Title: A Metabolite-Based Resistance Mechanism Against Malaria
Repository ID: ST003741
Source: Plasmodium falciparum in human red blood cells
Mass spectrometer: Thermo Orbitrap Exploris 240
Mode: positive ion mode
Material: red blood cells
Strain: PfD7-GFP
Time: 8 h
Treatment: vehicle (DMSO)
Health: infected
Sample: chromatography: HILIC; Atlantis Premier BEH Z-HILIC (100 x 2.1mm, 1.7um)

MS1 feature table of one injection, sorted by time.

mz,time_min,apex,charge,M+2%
365.1046,10.63,1.7e5,1,-
255.1004,10.64,5.1e5,1,5
323.1442,10.64,3.7e5,1,-
344.0903,10.64,1.4e5,1,-
360.1494,10.64,5.8e4,-,-
239.1167,10.69,7.2e4,-,-
303.8830,10.70,9.4e4,-,-
470.8105,10.72,8.4e4,-,-
393.3382,10.72,6.8e4,1,-
284.2062,10.73,1.3e5,-,-
184.9851,10.77,5.0e5,-,-
274.0916,10.77,4.7e5,1,-
115.1227,10.77,4.2e5,-,-
314.0839,10.77,1.0e5,-,-
292.1021,10.77,1.0e5,-,-
194.1171,10.81,3.7e5,-,-
114.0911,10.83,1.5e5,-,-
113.1070,10.84,4.5e5,-,-
159.0760,10.86,1.8e5,-,-
348.0696,10.90,4.6e5,1,-
194.1171,10.90,4.3e5,-,-
130.0495,10.90,3.1e5,-,-
198.0845,10.90,1.9e5,-,-
214.0584,10.90,9.4e4,-,-
118.0859,10.95,4.8e5,-,-
288.2024,10.97,7.6e4,-,-
207.9978,10.97,7.3e4,-,-
146.1649,10.98,5.5e5,-,-
218.1243,10.98,2.1e5,-,-
524.2815,10.98,1.3e5,1,-
89.1070,10.98,6.3e4,-,-
277.0613,10.98,6.3e4,-,-
841.3328,10.98,6.2e4,-,-
391.9881,10.98,5.8e4,-,-
113.1070,11.00,4.5e5,-,-
102.0547,11.00,4.2e5,1,-
495.0771,11.00,2.7e5,1,-
192.0239,11.00,2.0e5,1,-
351.0325,11.00,1.9e5,1,38
333.0598,11.00,1.3e5,-,-
147.0761,11.00,1.1e5,-,-
373.0144,11.00,9.1e4,-,-
227.0335,11.00,8.6e4,-,-
290.1340,11.00,8.4e4,-,-
263.0820,11.00,8.0e4,-,-
642.1295,11.00,6.3e4,-,-
114.0659,11.01,3.2e5,-,-
246.9768,11.01,1.7e5,-,-
517.0589,11.01,1.7e5,1,-
348.0243,11.01,1.3e5,-,-
171.1488,11.03,2.4e5,-,-
233.1603,11.03,1.8e5,-,-
177.0866,11.03,1.1e5,-,-
132.0764,11.03,7.1e4,-,-
288.0033,11.03,6.1e4,-,-
148.0652,11.03,6.1e4,-,-
283.1429,11.03,5.9e4,-,-
118.0859,11.04,4.6e5,-,-
194.1171,11.04,4.1e5,-,-
374.3005,11.04,1.2e5,1,-
439.1789,11.04,6.6e4,-,-
252.1436,11.04,5.9e4,-,-
470.1083,11.06,2.8e5,1,-
231.0970,11.06,1.3e5,-,-
494.8105,11.07,3.6e5,1,-
470.8104,11.07,1.3e5,-,-
303.8831,11.07,1.3e5,-,-
492.8151,11.07,6.6e4,-,-
88.0754,11.10,2.4e5,-,-
238.0446,11.10,7.7e4,-,-
397.2048,11.10,7.3e4,-,-
216.0626,11.12,5.1e5,1,-
115.1227,11.12,3.7e5,-,-
289.1576,11.15,1.0e5,2,-
171.1488,11.24,2.3e5,-,-
375.3209,11.26,1.7e5,-,-
194.1170,11.28,3.6e5,-,-
369.0751,11.29,8.5e4,-,-
392.1511,11.29,6.7e4,-,-
288.1006,11.32,6.0e4,-,-
206.1514,11.34,3.4e5,-,-
346.0461,11.34,1.7e5,1,-
352.0542,11.34,1.1e5,-,-
615.1732,11.34,9.6e4,-,-
309.0883,11.34,7.2e4,-,-
637.1553,11.34,6.6e4,-,-
194.1171,11.35,3.8e5,-,-
409.1531,11.35,6.6e4,-,-
494.8106,11.37,4.2e5,-,-
303.8831,11.37,1.7e5,-,-
470.8105,11.37,1.6e5,-,-
492.8153,11.37,7.9e4,-,-
511.8370,11.37,7.5e4,-,-
535.8370,11.37,7.2e4,-,-
402.0281,11.37,6.7e4,-,-
206.6531,11.40,2.0e5,-,-
380.3363,11.40,5.7e4,-,-
219.0971,11.42,5.8e4,-,-
374.1550,11.43,9.6e4,-,-
115.1227,11.45,3.3e5,-,-
118.0860,11.49,3.7e5,-,-
309.1287,11.49,1.5e5,1,-
252.1073,11.49,1.4e5,-,-
113.1071,11.51,4.0e5,-,-
156.1492,11.52,1.5e5,1,-
179.1281,11.54,3.5e5,2,-
457.1676,11.55,2.5e5,1,10
841.4438,11.55,6.5e4,-,-
240.1801,11.57,1.6e5,-,-
841.2771,11.57,7.9e4,-,-
255.1447,11.59,6.6e4,-,-
474.1027,11.60,2.9e5,1,-
185.6296,11.63,1.2e5,-,-
115.1227,11.66,3.4e5,-,-
411.2958,11.66,7.4e4,1,-
841.4984,11.68,6.4e4,-,-
797.1575,11.68,5.7e4,-,-
194.1171,11.69,3.7e5,-,-
115.1227,11.69,3.1e5,-,-
494.8106,11.71,3.2e5,1,-
303.8832,11.71,1.3e5,-,-
470.8104,11.71,9.6e4,-,-
206.6502,11.71,8.5e4,-,-
535.8369,11.71,5.9e4,-,-
184.9851,11.72,5.1e5,-,-
130.1587,11.72,2.9e5,-,-
158.9610,11.72,5.8e4,-,-
890.8812,11.75,1.2e5,-,-
167.0124,11.77,3.3e5,-,-
102.1274,11.77,2.7e5,-,-
100.1118,11.77,1.9e5,-,-
371.2556,11.77,8.7e4,-,-
890.8223,11.77,7.5e4,-,-
797.2632,11.77,5.8e4,-,-
113.1071,11.79,4.3e5,-,-
841.1101,11.79,1.0e5,-,-
215.1481,11.79,8.4e4,-,-
446.2599,11.80,1.6e5,1,-
223.6337,11.80,1.4e5,2,-
357.2605,11.80,1.4e5,-,-
253.0848,11.80,9.0e4,-,-
447.9705,11.80,8.7e4,-,-
179.6268,11.80,8.4e4,-,-
797.0530,11.80,7.1e4,-,-
394.3519,11.80,6.6e4,-,-
393.3384,11.80,6.3e4,-,-
132.1016,11.82,3.2e5,-,-
358.2462,11.82,2.9e5,-,-
357.2636,11.82,1.7e5,-,-
796.9999,11.82,1.0e5,-,-
251.1848,11.82,8.0e4,-,-
306.0926,11.82,6.8e4,-,-
357.2678,11.82,6.6e4,-,-
490.2497,11.83,8.4e4,-,-
457.1744,11.83,7.9e4,-,-
394.1115,11.83,7.0e4,-,-
194.1171,11.85,4.0e5,-,-
167.0124,11.85,3.1e5,-,-
387.0095,11.85,1.7e5,-,-
890.7049,11.85,1.1e5,-,-
303.0674,11.85,9.7e4,-,-
428.0270,11.85,7.6e4,-,-
521.0669,11.85,6.5e4,-,-
118.0860,11.86,4.5e5,-,-
428.2859,11.86,1.6e5,1,-
351.0580,11.86,1.4e5,-,-
350.0508,11.86,1.3e5,-,-
841.6115,11.86,8.9e4,-,-
841.5554,11.86,8.2e4,-,-
273.9878,11.88,2.2e5,-,-
232.9613,11.88,1.9e5,-,-
503.1793,11.88,1.1e5,-,-
448.9791,11.88,7.7e4,-,-
432.0559,11.89,8.7e4,-,-
88.0391,11.89,7.3e4,-,-
697.0999,11.91,4.8e5,1,6
482.0910,11.91,3.0e5,1,-
719.0820,11.91,1.9e5,1,-
138.0579,11.91,1.6e5,-,-
393.0174,11.91,1.5e5,-,-
300.2011,11.91,1.4e5,-,-
797.1588,11.91,1.1e5,-,-
797.2110,11.91,8.8e4,-,-
841.0543,11.91,7.1e4,3,-
349.0398,11.92,5.8e4,-,-
205.0815,11.94,1.2e5,-,-
203.1386,11.94,6.6e4,-,-
408.9914,11.94,5.9e4,-,-
890.8225,11.95,1.1e5,-,-
184.9851,11.97,4.4e5,-,-
619.0179,11.97,3.3e5,-,-
494.8107,11.97,2.0e5,-,-
619.6866,11.97,1.6e5,-,-
303.8831,11.97,8.7e4,-,-
336.1395,11.99,1.8e5,1,-
249.1077,12.00,4.1e5,1,-
194.1171,12.05,3.4e5,-,-
797.3153,12.05,6.7e4,-,-
253.1290,12.08,6.8e4,-,-
175.1437,12.09,3.9e5,1,-
